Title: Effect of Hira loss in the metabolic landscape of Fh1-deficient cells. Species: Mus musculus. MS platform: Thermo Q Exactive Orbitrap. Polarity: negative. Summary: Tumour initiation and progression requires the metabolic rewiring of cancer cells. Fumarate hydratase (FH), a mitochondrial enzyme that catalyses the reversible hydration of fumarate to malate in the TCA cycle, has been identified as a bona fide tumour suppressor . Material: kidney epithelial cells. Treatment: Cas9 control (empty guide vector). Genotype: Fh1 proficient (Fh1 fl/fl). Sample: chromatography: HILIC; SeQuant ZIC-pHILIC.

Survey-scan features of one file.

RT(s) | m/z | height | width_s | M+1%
574 | 173.958 | 1.9e5 | 10 | -
574 | 178.816 | 1.6e5 | 22 | -
574 | 206.047 | 1.3e5 | 15 | -
574 | 174.955 | 1.1e5 | 9 | -
574 | 176.044 | 1.1e5 | 10 | -
574 | 412.075 | 8.6e4 | 9 | -
574 | 313.932 | 8.6e4 | 9 | -
574 | 187.025 | 8.4e4 | 31 | -
575 | 266.741 | 1.6e5 | 23 | -
575 | 154.088 | 1.4e5 | 23 | -
575 | 166.047 | 9.6e4 | 19 | -
575 | 168.059 | 9.4e4 | 20 | -
575 | 158.054 | 9.2e4 | 27 | -
576 | 322.114 | 2.2e5 | 9 | -
576 | 256.087 | 1.0e5 | 24 | -
576 | 334.106 | 9.6e4 | 7 | -
578 | 325.126 | 3.4e5 | 9 | -
578 | 397.005 | 3.1e5 | 8 | -
578 | 321.024 | 2.5e5 | 10 | -
578 | 223.134 | 9.7e4 | 42 | -
579 | 300.132 | 4.0e5 | 9 | -
579 | 241.012 | 2.1e5 | 9 | -
579 | 167.054 | 1.2e5 | 7 | -
580 | 205.160 | 1.5e5 | 36 | -
581 | 145.017 | 4.6e5 | 5 | -
581 | 385.147 | 3.5e5 | 10 | -
581 | 567.239 | 3.1e5 | 16 | -
581 | 229.083 | 2.9e5 | 24 | -
581 | 127.898 | 1.3e5 | 68 | -
582 | 327.142 | 4.6e5 | 30 | -
582 | 145.080 | 3.1e5 | 10 | -
582 | 145.042 | 2.4e5 | 14 | -
582 | 97.041 | 2.3e5 | 7 | -
582 | 145.045 | 2.1e5 | 9 | -
582 | 245.078 | 1.2e5 | 8 | -
582 | 229.045 | 1.2e5 | 10 | -
583 | 82.030 | 2.1e5 | 15 | -
584 | 107.025 | 6.8e5 | 11 | -
584 | 524.202 | 5.2e5 | 18 | 23
584 | 101.072 | 3.6e5 | 13 | -
584 | 481.165 | 3.5e5 | 15 | 14
584 | 329.088 | 2.8e5 | 11 | -
584 | 692.253 | 1.7e5 | 20 | -
584 | 234.159 | 1.4e5 | 21 | -
586 | 84.009 | 6.5e5 | 150 | -
586 | 109.041 | 6.3e5 | 14 | -
586 | 135.082 | 1.6e5 | 6 | -
587 | 194.046 | 2.2e5 | 12 | -
587 | 243.039 | 2.1e5 | 14 | -
587 | 239.060 | 1.4e5 | 51 | -
587 | 93.019 | 1.2e5 | 76 | -
588 | 87.045 | 9.9e5 | 8 | -
588 | 123.902 | 9.0e5 | 231 | -
588 | 145.071 | 4.6e5 | 15 | -
588 | 125.900 | 2.7e5 | 18 | -
588 | 735.289 | 1.5e5 | 15 | -
589 | 188.068 | 4.0e5 | 10 | -
589 | 145.110 | 3.0e5 | 6 | -
589 | 221.119 | 2.5e5 | 413 | -
589 | 99.056 | 1.8e5 | 29 | -
589 | 345.024 | 1.3e5 | 10 | -
589 | 311.169 | 1.1e5 | 15 | -
589 | 155.071 | 1.1e5 | 3 | -
590 | 98.025 | 4.0e5 | 35 | -
590 | 308.058 | 2.1e5 | 16 | -
590 | 277.116 | 1.8e5 | 9 | -
590 | 265.021 | 1.5e5 | 16 | -
590 | 365.136 | 1.5e5 | 7 | -
591 | 222.792 | 1.8e5 | 29 | -
591 | 378.995 | 1.6e5 | 23 | -
591 | 71.014 | 1.0e5 | 8 | -
592 | 93.035 | 1.1e6 | 23 | -
592 | 111.020 | 1.6e5 | 27 | -
592 | 158.046 | 1.2e5 | 28 | -
592 | 95.025 | 1.1e5 | 23 | -
592 | 466.125 | 9.6e4 | 6 | -
592 | 385.117 | 9.6e4 | 31 | -
592 | 148.044 | 9.3e4 | 15 | -
594 | 113.036 | 6.9e5 | 13 | -
594 | 168.043 | 6.4e5 | 27 | -
594 | 114.020 | 3.6e5 | 16 | -
594 | 125.900 | 2.7e5 | 34 | -
594 | 224.791 | 1.4e5 | 28 | -
595 | 404.106 | 3.5e5 | 9 | -
595 | 299.098 | 2.1e5 | 12 | -
595 | 193.036 | 2.0e5 | 21 | -
595 | 342.135 | 1.7e5 | 25 | -
595 | 188.104 | 1.3e5 | 8 | -
595 | 92.022 | 1.3e5 | 29 | -
595 | 305.065 | 1.1e5 | 14 | -
595 | 377.087 | 9.0e4 | 10 | -
596 | 397.005 | 3.7e5 | 20 | 14
596 | 473.164 | 1.7e5 | 9 | -
596 | 496.180 | 1.5e5 | 12 | -
596 | 423.034 | 8.5e4 | 7 | -
597 | 305.012 | 4.3e5 | 13 | -
597 | 363.024 | 1.2e5 | 35 | -
598 | 71.014 | 1.2e5 | 27 | -
598 | 176.818 | 1.2e5 | 24 | -
599 | 322.114 | 1.5e5 | 17 | -
599 | 268.740 | 1.5e5 | 28 | -
601 | 808.121 | 3.3e5 | 12 | 27
601 | 266.741 | 1.6e5 | 16 | -
601 | 334.106 | 1.6e5 | 13 | -
601 | 404.058 | 1.2e5 | 14 | -
602 | 403.557 | 4.9e5 | 13 | -
602 | 166.062 | 8.9e4 | 10 | -
603 | 235.954 | 3.5e5 | 20 | -
603 | 252.885 | 2.5e5 | 22 | -
603 | 167.054 | 9.4e4 | 35 | -
603 | 93.001 | 9.4e4 | 17 | -
603 | 180.813 | 8.6e4 | 21 | -
604 | 328.028 | 5.2e5 | 20 | -
604 | 292.017 | 3.2e5 | 8 | -
604 | 173.958 | 2.9e5 | 13 | -
604 | 254.883 | 2.9e5 | 21 | -
604 | 343.065 | 2.0e5 | 17 | -
604 | 313.932 | 1.6e5 | 20 | -
604 | 377.143 | 1.5e5 | 23 | -
604 | 311.100 | 1.3e5 | 9 | -
604 | 312.973 | 1.3e5 | 9 | -
604 | 172.062 | 1.2e5 | 24 | -
604 | 411.091 | 1.2e5 | 13 | -
604 | 79.956 | 9.3e4 | 23 | -
604 | 140.920 | 8.8e4 | 19 | -
605 | 87.045 | 9.2e5 | 31 | -
605 | 181.072 | 8.8e5 | 21 | 8
605 | 208.935 | 7.4e5 | 14 | -
605 | 154.948 | 4.6e5 | 13 | -
605 | 210.932 | 2.9e5 | 13 | -
605 | 189.077 | 2.9e5 | 28 | -
605 | 215.093 | 2.8e5 | 24 | -
605 | 141.075 | 2.7e5 | 34 | -
605 | 217.049 | 2.6e5 | 13 | -
605 | 381.204 | 2.0e5 | 25 | -
605 | 174.955 | 2.0e5 | 9 | -
605 | 328.156 | 1.1e5 | 27 | -
605 | 219.046 | 1.0e5 | 8 | -
605 | 209.935 | 9.7e4 | 12 | -
605 | 142.917 | 9.4e4 | 15 | -
605 | 250.037 | 9.2e4 | 13 | -
605 | 194.083 | 8.7e4 | 22 | -
606 | 249.056 | 1.0e6 | 12 | -
606 | 201.077 | 5.5e5 | 29 | -
606 | 194.906 | 5.1e5 | 21 | -
606 | 159.066 | 4.9e5 | 27 | -
606 | 164.036 | 4.6e5 | 19 | -
606 | 76.970 | 4.4e5 | 40 | -
606 | 216.088 | 4.3e5 | 29 | -
606 | 80.917 | 4.0e5 | 23 | -
606 | 78.919 | 3.7e5 | 25 | -
606 | 116.929 | 2.7e5 | 20 | -
606 | 299.025 | 2.6e5 | 19 | -
606 | 225.077 | 2.3e5 | 35 | -
606 | 239.093 | 2.0e5 | 34 | -
606 | 247.990 | 1.9e5 | 7 | -
606 | 206.047 | 1.9e5 | 14 | -
606 | 113.061 | 1.7e5 | 37 | -
606 | 286.913 | 1.4e5 | 12 | -
606 | 195.906 | 1.1e5 | 9 | -
606 | 140.987 | 9.3e4 | 28 | -
606 | 233.925 | 8.6e4 | 14 | -
608 | 136.992 | 7.2e5 | 29 | -
608 | 154.037 | 4.5e5 | 24 | -
608 | 232.925 | 4.4e5 | 19 | -
608 | 185.046 | 4.2e5 | 81 | -
608 | 159.030 | 2.8e5 | 86 | -
608 | 95.980 | 2.8e5 | 131 | -
608 | 155.035 | 1.4e5 | 35 | -
608 | 199.098 | 1.4e5 | 40 | -
608 | 298.029 | 9.0e4 | 6 | -
608 | 88.988 | 8.7e4 | 15 | -
609 | 187.061 | 6.4e5 | 36 | 10
609 | 229.072 | 4.9e5 | 143 | 12
609 | 227.093 | 3.6e5 | 25 | -
609 | 203.057 | 2.2e5 | 37 | -
609 | 242.104 | 2.0e5 | 31 | -
609 | 148.034 | 1.2e5 | 40 | -
609 | 170.046 | 1.2e5 | 27 | -
609 | 166.023 | 1.0e5 | 24 | -
609 | 187.025 | 9.8e4 | 34 | -
609 | 261.114 | 9.6e4 | 19 | -
609 | 141.056 | 8.9e4 | 20 | -
610 | 173.046 | 1.1e6 | 87 | 8
610 | 293.177 | 6.8e5 | 25 | 25
610 | 175.061 | 4.5e5 | 14 | -
610 | 104.039 | 3.4e5 | 8 | -
610 | 269.104 | 2.5e5 | 34 | -
610 | 211.062 | 1.8e5 | 31 | -
610 | 181.062 | 1.6e5 | 31 | -
610 | 224.093 | 1.6e5 | 28 | -
610 | 262.145 | 1.2e5 | 30 | -
610 | 281.087 | 1.2e5 | 9 | -
610 | 194.119 | 1.1e5 | 29 | -
610 | 245.104 | 1.0e5 | 29 | -
610 | 110.976 | 9.9e4 | 20 | -
610 | 311.169 | 9.2e4 | 19 | -
611 | 286.115 | 1.1e6 | 10 | 11
611 | 132.868 | 2.8e5 | 15 | -
611 | 164.002 | 2.6e5 | 9 | -
611 | 310.130 | 2.6e5 | 32 | -
611 | 244.119 | 2.6e5 | 32 | -
611 | 170.083 | 2.1e5 | 29 | -
611 | 238.128 | 1.9e5 | 17 | -
611 | 293.080 | 1.9e5 | 10 | -
611 | 178.816 | 1.9e5 | 30 | -
611 | 183.083 | 1.7e5 | 17 | -
611 | 386.183 | 1.6e5 | 27 | -
611 | 264.109 | 1.6e5 | 10 | -
611 | 240.144 | 1.5e5 | 34 | -
611 | 188.093 | 1.4e5 | 13 | -
611 | 134.865 | 1.4e5 | 23 | -
611 | 171.078 | 1.0e5 | 20 | -
611 | 144.028 | 1.0e5 | 9 | -
611 | 186.077 | 8.9e4 | 28 | -
611 | 213.186 | 8.3e4 | 32 | -
612 | 93.035 | 1.1e6 | 21 | -
612 | 231.060 | 1.1e6 | 8 | 14
612 | 217.064 | 8.2e5 | 8 | -
612 | 96.970 | 7.8e5 | 27 | -
612 | 321.131 | 6.1e5 | 10 | 15
612 | 355.979 | 6.0e5 | 10 | 15
612 | 315.124 | 5.8e5 | 9 | -
612 | 199.062 | 5.8e5 | 30 | -
612 | 279.998 | 5.6e5 | 12 | -
612 | 294.101 | 5.5e5 | 10 | -
612 | 182.013 | 5.2e5 | 10 | -
612 | 309.110 | 5.2e5 | 12 | 21
612 | 213.078 | 3.4e5 | 259 | -
612 | 241.072 | 3.4e5 | 34 | -
612 | 285.987 | 2.6e5 | 10 | -
612 | 105.032 | 2.5e5 | 9 | -
612 | 231.088 | 2.3e5 | 30 | -
612 | 216.068 | 2.3e5 | 8 | -
612 | 444.200 | 2.2e5 | 22 | -
612 | 311.114 | 1.9e5 | 21 | -
612 | 226.109 | 1.9e5 | 28 | -
612 | 254.104 | 1.7e5 | 20 | -
612 | 293.105 | 1.6e5 | 9 | -
612 | 102.020 | 1.5e5 | 14 | -
612 | 170.102 | 1.3e5 | 25 | -
612 | 209.078 | 1.2e5 | 7 | -
612 | 210.077 | 1.1e5 | 21 | -
612 | 295.083 | 1.0e5 | 24 | -
612 | 270.099 | 9.4e4 | 21 | -
612 | 200.024 | 9.4e4 | 8 | -
612 | 442.148 | 9.0e4 | 5 | -
612 | 258.099 | 8.8e4 | 19 | -
613 | 284.099 | 7.6e5 | 10 | -
613 | 279.000 | 7.0e5 | 12 | 24
613 | 215.033 | 3.6e5 | 3 | -
613 | 446.153 | 2.6e5 | 9 | -
613 | 337.968 | 2.4e5 | 10 | -
613 | 486.247 | 2.0e5 | 9 | -
613 | 251.035 | 1.7e5 | 6 | -
613 | 217.072 | 1.7e5 | 32 | -
613 | 145.992 | 1.3e5 | 9 | -
613 | 105.019 | 1.2e5 | 29 | -
613 | 174.077 | 1.2e5 | 29 | -
613 | 307.167 | 1.1e5 | 20 | -
613 | 259.990 | 1.1e5 | 9 | -
613 | 137.987 | 1.0e5 | 24 | -
613 | 155.083 | 8.4e4 | 28 | -
614 | 100.986 | 2.4e5 | 37 | -
614 | 202.072 | 1.4e5 | 24 | -
614 | 331.073 | 1.3e5 | 31 | -
614 | 155.002 | 1.3e5 | 27 | -
614 | 133.014 | 1.1e5 | 29 | -
614 | 257.067 | 1.1e5 | 37 | -
614 | 333.060 | 1.1e5 | 16 | -
614 | 191.057 | 9.9e4 | 21 | -
614 | 171.030 | 9.3e4 | 9 | -
616 | 189.041 | 4.4e5 | 99 | -
616 | 265.149 | 3.9e5 | 45 | 16
616 | 245.067 | 1.5e5 | 23 | -
616 | 115.921 | 1.5e5 | 15 | -
616 | 324.094 | 9.8e4 | 8 | -
616 | 171.020 | 8.4e4 | 13 | -
617 | 217.083 | 1.2e6 | 10 | 9
617 | 305.100 | 4.6e5 | 8 | -
617 | 388.015 | 4.1e5 | 6 | -
617 | 152.003 | 3.6e5 | 8 | -
617 | 259.058 | 3.0e5 | 9 | -
617 | 259.083 | 2.2e5 | 36 | -
617 | 296.115 | 1.7e5 | 28 | -
617 | 223.029 | 1.3e5 | 39 | -
617 | 199.073 | 1.1e5 | 12 | -
617 | 421.158 | 1.0e5 | 12 | -
617 | 103.004 | 8.5e4 | 10 | -
618 | 320.012 | 6.6e5 | 8 | -
618 | 304.062 | 3.4e5 | 24 | -
618 | 397.989 | 2.2e5 | 7 | -
618 | 229.036 | 1.0e5 | 27 | -
618 | 228.052 | 8.3e4 | 24 | -
619 | 201.041 | 2.4e5 | 38 | -
619 | 386.004 | 2.1e5 | 8 | -
619 | 377.003 | 2.0e5 | 31 | -
619 | 326.125 | 1.9e5 | 13 | -
619 | 96.009 | 1.7e5 | 130 | -
619 | 461.161 | 1.5e5 | 28 | -
619 | 342.084 | 1.2e5 | 23 | -
619 | 126.905 | 1.2e5 | 34 | -
620 | 388.002 | 2.1e5 | 8 | -
620 | 444.076 | 1.5e5 | 7 | -
620 | 379.137 | 1.4e5 | 13 | -
620 | 185.065 | 1.2e5 | 32 | -
620 | 419.012 | 1.1e5 | 17 | -
620 | 177.092 | 9.6e4 | 32 | -
620 | 271.083 | 9.6e4 | 12 | -
620 | 99.022 | 8.3e4 | 6 | -
620 | 171.848 | 8.3e4 | 9 | -
621 | 129.092 | 1.0e6 | 147 | -
621 | 446.092 | 4.6e5 | 10 | -
621 | 78.958 | 1.9e5 | 10 | -
621 | 543.116 | 1.5e5 | 9 | -
621 | 236.031 | 1.1e5 | 7 | -
621 | 262.088 | 9.6e4 | 13 | -
621 | 246.018 | 8.4e4 | 25 | -
623 | 517.166 | 3.2e5 | 28 | 24
623 | 225.100 | 2.9e5 | 15 | -
623 | 425.138 | 2.8e5 | 13 | -
623 | 297.048 | 2.2e5 | 416 | -
623 | 219.171 | 1.9e5 | 14 | -
623 | 306.049 | 1.5e5 | 18 | -
623 | 318.023 | 1.4e5 | 6 | -
623 | 732.222 | 1.2e5 | 12 | -
624 | 613.162 | 8.1e5 | 18 | 25
624 | 429.106 | 2.4e5 | 7 | -
624 | 240.046 | 1.6e5 | 8 | -
624 | 877.159 | 1.3e5 | 5 | -
624 | 73.569 | 1.1e5 | 7 | -
625 | 76.520 | 8.2e5 | 20 | -
625 | 245.078 | 3.7e5 | 10 | -
625 | 85.029 | 3.4e5 | 9 | -
625 | 343.995 | 3.0e5 | 9 | -
625 | 361.103 | 2.9e5 | 9 | -
625 | 383.085 | 2.6e5 | 9 | -
625 | 99.045 | 1.9e5 | 15 | -
625 | 358.139 | 1.8e5 | 9 | -
625 | 76.771 | 1.1e5 | 14 | -
626 | 152.535 | 9.6e5 | 18 | 14
626 | 272.090 | 8.8e5 | 18 | 12
626 | 146.093 | 5.0e5 | 13 | -
626 | 293.100 | 2.6e5 | 13 | -
626 | 288.066 | 2.0e5 | 20 | -
627 | 274.105 | 1.1e6 | 9 | -
627 | 809.157 | 4.8e5 | 11 | 48
627 | 125.900 | 2.3e5 | 9 | -
629 | 245.972 | 1.5e5 | 17 | -
631 | 146.054 | 1.0e6 | 10 | -
631 | 335.076 | 5.8e5 | 9 | -
631 | 260.024 | 4.7e5 | 10 | -
631 | 257.079 | 2.8e5 | 6 | -
631 | 258.039 | 1.9e5 | 7 | -
631 | 244.023 | 1.1e5 | 13 | -
631 | 309.085 | 1.0e5 | 16 | -
632 | 146.038 | 7.3e5 | 10 | -
632 | 328.059 | 6.1e5 | 31 | 8
632 | 131.035 | 4.2e5 | 90 | -
632 | 146.001 | 3.2e5 | 13 | -
632 | 295.094 | 2.9e5 | 10 | -
632 | 188.963 | 2.3e5 | 9 | -
632 | 128.031 | 1.9e5 | 7 | -
632 | 337.064 | 1.5e5 | 6 | -
632 | 418.070 | 1.2e5 | 13 | -
633 | 307.115 | 4.3e5 | 8 | -
633 | 266.941 | 2.7e5 | 9 | -
633 | 475.113 | 1.9e5 | 17 | -
633 | 227.202 | 1.4e5 | 20 | -
633 | 183.971 | 1.0e5 | 15 | -
633 | 239.130 | 1.0e5 | 6 | -
633 | 194.119 | 9.6e4 | 6 | -
633 | 167.054 | 9.5e4 | 20 | -
634 | 110.985 | 7.2e5 | 13 | -
634 | 275.089 | 6.8e5 | 9 | -
634 | 488.163 | 5.8e5 | 12 | 19
634 | 267.073 | 3.9e5 | 10 | -
634 | 78.959 | 2.5e5 | 16 | -
634 | 497.095 | 1.1e5 | 6 | -
634 | 180.067 | 1.1e5 | 43 | -
635 | 131.083 | 4.8e5 | 10 | -
635 | 74.025 | 4.2e5 | 5 | -
635 | 635.144 | 1.9e5 | 28 | -
635 | 207.103 | 1.7e5 | 25 | -
635 | 170.046 | 1.5e5 | 13 | -
635 | 539.148 | 1.5e5 | 18 | -
635 | 242.104 | 1.0e5 | 17 | -
635 | 115.051 | 8.4e4 | 7 | -
636 | 174.089 | 6.4e5 | 9 | -
636 | 320.012 | 4.8e5 | 13 | -
636 | 187.073 | 3.3e5 | 10 | -
636 | 71.014 | 2.8e5 | 7 | -
636 | 232.060 | 2.5e5 | 9 | -
636 | 144.067 | 1.9e5 | 58 | -
636 | 538.148 | 1.4e5 | 7 | -
636 | 157.014 | 1.3e5 | 10 | -
636 | 141.067 | 1.2e5 | 9 | -
636 | 127.040 | 1.1e5 | 57 | -
636 | 83.014 | 9.8e4 | 14 | -
636 | 342.084 | 8.5e4 | 23 | -
